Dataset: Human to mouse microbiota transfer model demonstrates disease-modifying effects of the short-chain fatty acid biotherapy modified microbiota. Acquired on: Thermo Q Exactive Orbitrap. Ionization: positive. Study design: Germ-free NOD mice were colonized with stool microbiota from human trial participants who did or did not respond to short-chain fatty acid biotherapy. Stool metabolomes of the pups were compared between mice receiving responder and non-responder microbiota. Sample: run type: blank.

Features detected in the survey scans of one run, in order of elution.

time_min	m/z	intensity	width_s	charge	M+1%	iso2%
4.14	206.0901	1.0e5	6	-	-	-
4.16	304.2852	4.2e5	65	-	-	-
4.16	476.3051	1.3e5	10	-	-	-
4.16	255.0983	1.2e5	8	-	-	-
4.18	227.2119	3.3e5	26	-	-	-
4.18	180.1753	2.5e5	11	-	-	-
4.18	180.1151	1.9e5	23	-	-	-
4.18	172.1531	1.7e5	21	-	-	-
4.18	702.4963	1.5e5	8	-	-	-
4.18	245.1754	1.4e5	12	-	-	-
4.18	271.2253	1.1e5	10	-	-	-
4.19	234.1856	1.8e5	56	-	-	-
4.19	282.1471	1.6e5	7	-	-	-
4.19	209.1177	1.4e5	15	-	-	-
4.19	778.2288	1.3e5	7	-	-	-
4.19	319.8957	1.0e5	14	-	-	-
4.19	384.3269	9.8e4	11	-	-	-
4.21	354.3371	2.7e5	70	-	-	-
4.21	211.1334	2.5e5	63	-	-	-
4.21	271.1533	1.7e5	20	-	-	-
4.21	114.0663	1.5e5	11	-	-	-
4.21	114.0551	1.5e5	8	-	-	-
4.21	279.2321	1.5e5	27	-	-	-
4.21	256.1657	1.3e5	8	-	-	-
4.21	372.3110	1.2e5	5	-	-	-
4.21	167.1434	1.2e5	13	-	-	-
4.21	226.9049	1.2e5	8	-	-	-
4.21	342.2659	1.2e5	10	-	-	-
4.21	266.2330	1.1e5	11	-	-	-
4.21	999.2889	1.1e5	9	-	-	-
4.21	228.1693	1.1e5	6	-	-	-
4.21	224.1678	1.1e5	7	-	-	-
4.21	267.1595	1.0e5	8	-	-	-
4.22	235.1697	2.6e5	77	-	-	-
4.22	256.2639	2.2e5	79	-	-	-
4.22	236.2221	1.9e5	23	-	-	-
4.22	318.2282	1.7e5	41	-	-	-
4.22	226.1076	8.6e4	7	-	-	-
4.24	166.1442	3.9e5	20	-	-	-
4.24	251.1648	1.6e5	70	-	-	-
4.24	107.9670	1.6e5	34	-	-	-
4.24	281.1651	1.6e5	17	-	-	-
4.24	217.1435	1.5e5	32	-	-	-
4.24	181.1633	1.5e5	7	-	-	-
4.24	319.2272	1.5e5	12	-	-	-
4.24	269.1747	1.3e5	9	-	-	-
4.25	432.2810	1.9e5	24	-	-	-
4.25	242.2118	1.7e5	24	-	-	-
4.25	357.2825	1.4e5	19	-	-	-
4.25	291.2172	1.4e5	19	-	-	-
4.25	245.2307	1.3e5	12	-	-	-
4.25	280.2638	1.3e5	17	-	-	-
4.25	148.0971	9.0e4	5	-	-	-
4.27	145.1339	2.3e5	28	-	-	-
4.27	187.1335	1.6e5	24	-	-	-
4.27	520.3345	1.1e5	10	-	-	-
4.29	123.1170	3.6e5	72	-	-	-
4.29	121.1014	2.4e5	97	-	-	-
4.29	246.1339	1.7e5	8	-	-	-
4.29	192.1834	1.6e5	35	-	-	-
4.29	326.2171	1.3e5	9	-	-	-
4.29	212.9362	1.3e5	20	-	-	-
4.29	301.2168	1.1e5	6	-	-	-
4.30	236.0741	1.8e5	34	-	-	-
4.30	310.2385	1.3e5	18	-	-	-
4.30	336.3276	1.2e5	14	-	-	-
4.32	209.1541	4.4e5	69	-	-	-
4.32	131.1069	2.8e5	20	-	-	-
4.32	223.0854	1.2e5	11	-	-	-
4.32	184.1337	1.2e5	17	-	-	-
4.33	250.1299	1.3e5	10	-	-	-
4.33	200.1285	1.2e5	6	-	-	-
4.33	270.1922	1.1e5	5	-	-	-
4.33	180.1388	1.1e5	6	-	-	-
4.35	195.1021	2.7e5	97	-	-	-
4.35	202.1443	1.6e5	8	-	-	-
4.35	215.1647	1.4e5	34	-	-	-
4.35	161.0708	1.4e5	23	-	-	-
4.35	233.9154	1.4e5	15	-	-	-
4.35	256.2024	1.3e5	19	-	-	-
4.36	121.0286	1.8e5	21	-	-	-
4.36	190.1443	1.6e5	19	-	-	-
4.36	380.8756	1.5e5	53	-	-	-
4.36	167.1433	1.3e5	10	-	-	-
4.36	307.0966	1.2e5	19	-	-	-
4.36	269.2134	1.1e5	6	-	-	-
4.38	254.1026	1.5e5	39	-	-	-
4.38	210.1493	1.3e5	15	-	-	-
4.38	183.1746	1.2e5	8	-	-	-
4.38	454.3811	1.2e5	8	-	-	-
4.38	184.1701	1.2e5	12	-	-	-
4.40	252.1583	2.2e5	11	-	-	-
4.40	183.1497	1.2e5	8	-	-	-
4.40	251.1995	9.7e4	7	-	-	-
4.40	201.1683	8.5e4	7	-	-	-
4.41	207.1919	2.5e5	8	-	-	-
4.41	253.1920	1.4e5	14	-	-	-
4.41	232.1546	1.3e5	9	-	-	-
4.41	214.2171	1.3e5	14	-	-	-
4.41	238.1801	1.2e5	10	-	-	-
